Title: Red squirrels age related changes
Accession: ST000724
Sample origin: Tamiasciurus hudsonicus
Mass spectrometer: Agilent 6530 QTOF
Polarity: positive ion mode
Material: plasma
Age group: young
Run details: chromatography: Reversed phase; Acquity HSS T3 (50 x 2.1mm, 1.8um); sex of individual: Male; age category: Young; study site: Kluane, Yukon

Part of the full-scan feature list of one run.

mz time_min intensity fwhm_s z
230.080 7.87 3.2e4 6 1
247.108 8.10 5.1e4 6 1
269.091 8.10 2.9e4 6 1
283.117 8.34 2.5e4 6 1
197.079 8.45 5.2e4 8 1
329.139 8.65 6.4e5 5 1
715.274 8.65 4.4e5 5 1
283.134 8.65 3.4e5 5 1
311.129 8.65 2.9e5 5 1
369.132 8.65 1.9e5 6 1
285.149 8.65 1.7e5 6 1
267.139 8.65 1.0e5 6 1
712.263 8.65 4.1e4 5 2
239.143 8.65 4.0e4 6 1
265.123 8.65 2.4e4 6 1
364.176 8.66 9.9e4 6 1
343.155 8.66 5.0e4 6 1
269.137 8.73 1.3e5 5 1
331.155 9.07 7.1e4 5 1
303.160 9.07 5.0e4 4 1
371.147 9.07 2.9e4 4 1
125.987 9.44 4.5e4 65 -
141.959 9.56 2.4e4 66 -
209.079 9.66 3.3e4 6 -
174.149 9.69 2.4e4 5 1
186.149 10.04 1.5e5 5 1
313.199 10.11 2.6e4 5 1
185.115 10.24 1.5e5 5 1
163.133 10.24 5.1e4 5 1
220.137 10.28 4.2e4 5 1
341.219 10.61 2.8e4 8 1
227.126 10.65 7.8e4 5 1
169.123 10.65 2.6e4 5 -
497.143 10.71 1.0e5 5 1
299.129 10.71 6.9e4 5 1
492.187 10.71 2.9e4 5 1
186.149 10.76 4.2e4 5 1
233.079 10.81 2.4e4 5 1
211.095 10.95 2.6e5 6 1
171.102 10.95 1.1e5 5 1
185.117 10.95 2.7e4 5 -
246.021 11.05 2.6e4 7 1
223.095 11.15 2.7e4 8 -
227.126 11.24 5.4e4 6 1
169.123 11.24 3.1e4 5 1
217.048 11.32 4.0e4 5 1
213.149 11.37 4.7e4 6 1
374.255 11.67 2.7e5 5 1
334.206 11.75 2.7e4 5 1
267.121 12.03 4.4e4 9 1
188.165 12.46 1.4e5 5 1
142.159 12.46 2.3e4 5 1
379.213 12.82 3.8e4 5 1
401.195 12.82 3.4e4 5 1
215.105 12.87 2.5e4 5 1
409.184 13.18 7.1e4 5 1
193.159 13.19 2.3e4 5 1
202.144 13.28 2.6e4 5 1
224.126 13.29 3.1e4 5 -
253.142 13.59 4.9e4 5 1
361.202 13.60 2.6e4 5 1
209.115 13.75 2.8e4 5 1
385.200 14.03 1.1e5 6 1
747.409 14.03 4.4e4 5 1
363.218 14.04 4.4e5 5 1
253.142 14.08 2.5e4 5 1
517.241 14.13 2.4e4 5 1
283.206 14.13 2.3e4 5 1
322.169 14.25 2.3e4 5 1
383.171 14.30 2.6e4 6 1
231.142 14.37 2.7e4 5 -
248.169 14.38 1.3e5 5 1
253.142 14.66 7.7e4 6 1
213.149 14.66 2.8e4 7 -
125.987 14.78 6.6e4 246 -
358.260 14.78 4.7e4 5 1
213.147 14.82 3.1e4 7 -
192.139 14.84 2.9e4 5 1
141.959 14.92 3.9e4 246 -
239.126 15.09 4.0e4 5 1
233.152 15.13 5.0e4 4 1
213.148 15.22 2.8e6 6 1
253.141 15.22 2.5e6 7 1
231.159 15.22 4.8e5 6 1
365.208 15.22 3.4e5 6 2
483.293 15.22 2.0e5 6 1
248.185 15.22 2.0e5 6 1
505.275 15.22 1.5e5 6 1
515.231 15.22 1.2e5 4 1
461.311 15.22 9.5e4 5 1
514.223 15.22 9.3e4 6 -
135.115 15.22 4.6e4 6 1
485.277 15.22 3.8e4 6 1
195.137 15.23 1.3e5 6 1
729.411 15.23 1.1e5 7 1
153.126 15.23 7.5e4 6 1
129.053 15.23 3.2e4 6 1
250.133 15.23 2.9e5 7 2
499.258 15.26 9.6e4 8 1
331.084 15.26 2.7e4 10 1
155.570 15.27 9.6e4 11 2
135.057 15.28 3.7e4 11 -
315.112 15.28 3.8e4 8 -
362.254 15.35 2.5e4 6 1
141.959 15.43 3.9e4 250 -
328.249 15.49 4.2e4 5 1
477.212 15.50 3.5e4 5 1
387.214 15.59 2.3e4 5 1
194.118 15.60 7.6e4 5 1
347.222 15.61 2.7e4 5 1
179.107 15.72 4.7e4 5 1
387.215 15.78 2.7e4 5 1
235.165 15.84 2.7e4 7 1
277.142 15.93 2.6e4 5 1
274.184 15.94 1.2e5 5 1
266.173 16.01 3.1e4 5 1
271.086 16.05 2.9e4 7 -
209.115 16.06 5.0e4 5 1
299.171 16.06 2.7e4 4 2
206.107 16.06 2.3e4 5 2
295.189 16.09 2.4e4 7 1
277.143 16.10 2.5e4 5 1
281.173 16.19 1.0e5 5 1
535.252 16.20 3.9e4 5 1
384.276 16.44 5.9e4 5 1
479.227 16.51 1.2e5 5 1
281.212 16.52 1.4e5 5 1
457.244 16.52 5.4e4 5 1
409.163 16.64 5.4e4 5 1
387.181 16.64 3.3e4 5 1
237.184 16.70 3.3e4 5 1
323.184 16.71 2.4e5 5 1
301.202 16.71 4.4e4 5 1
263.129 16.76 2.9e4 5 1
401.247 16.77 2.7e4 5 1
175.112 16.83 4.6e4 5 1
279.158 16.88 1.0e5 5 1
257.175 16.88 2.6e4 5 1
367.174 17.01 8.7e4 5 1
169.159 17.01 2.6e4 5 1
362.219 17.01 2.4e4 5 1
162.579 17.09 4.9e4 6 1
142.065 17.09 3.3e4 5 1
573.296 17.09 2.4e4 5 1
267.158 17.10 1.3e6 6 1
227.165 17.10 3.5e5 5 1
245.176 17.10 1.9e5 5 1
511.325 17.10 8.3e4 5 1
329.128 17.10 5.4e4 6 1
264.150 17.10 3.7e4 4 2
287.222 17.12 5.9e4 5 1
309.204 17.14 9.1e4 5 1
267.194 17.24 1.1e5 3 1
325.200 17.24 3.4e5 5 1
249.185 17.24 8.1e4 5 1
285.207 17.24 7.2e4 5 1
303.217 17.24 2.5e4 5 1
276.200 17.26 5.5e4 5 1
300.201 17.46 3.7e5 5 1
333.170 17.48 2.9e4 5 1
273.102 17.50 2.7e4 6 1
195.102 17.54 2.4e5 5 1
167.070 17.54 2.7e4 6 1
386.291 17.61 1.3e5 5 1
311.221 17.64 3.7e5 5 1
271.228 17.64 2.0e5 5 1
253.217 17.64 1.2e5 5 1
235.206 17.64 2.8e4 5 1
289.238 17.64 3.9e4 5 -
390.286 17.64 3.1e4 6 1
327.187 17.64 2.3e4 5 1
307.189 17.72 2.8e4 5 1
125.987 17.82 7.5e4 163 -
344.280 17.84 3.9e4 5 1
223.131 17.93 7.8e4 5 1
291.158 17.96 3.7e4 5 1
828.814 17.99 2.6e4 8 -
820.330 18.00 3.8e4 8 -
815.333 18.01 6.2e5 6 1
814.836 18.01 3.0e5 6 -
815.833 18.01 3.0e5 6 1
820.829 18.01 7.3e4 7 2
820.580 18.01 6.7e4 7 2
824.821 18.01 4.9e4 8 2
815.084 18.02 5.7e5 6 2
824.571 18.02 4.7e4 8 2
828.564 18.03 2.8e4 8 2
824.322 18.04 2.7e4 8 -
566.354 18.14 2.8e4 6 1
239.163 18.15 2.5e4 5 1
309.205 18.17 8.9e4 5 1
269.212 18.17 2.3e4 5 1
337.106 18.33 3.9e4 5 1
616.177 18.40 4.8e4 5 1
183.138 18.44 2.3e4 5 1
309.204 18.45 6.4e4 5 1
538.280 18.54 5.4e4 8 1
480.278 18.54 4.6e4 9 1
498.289 18.55 8.6e4 9 1
371.220 18.56 2.4e4 5 1
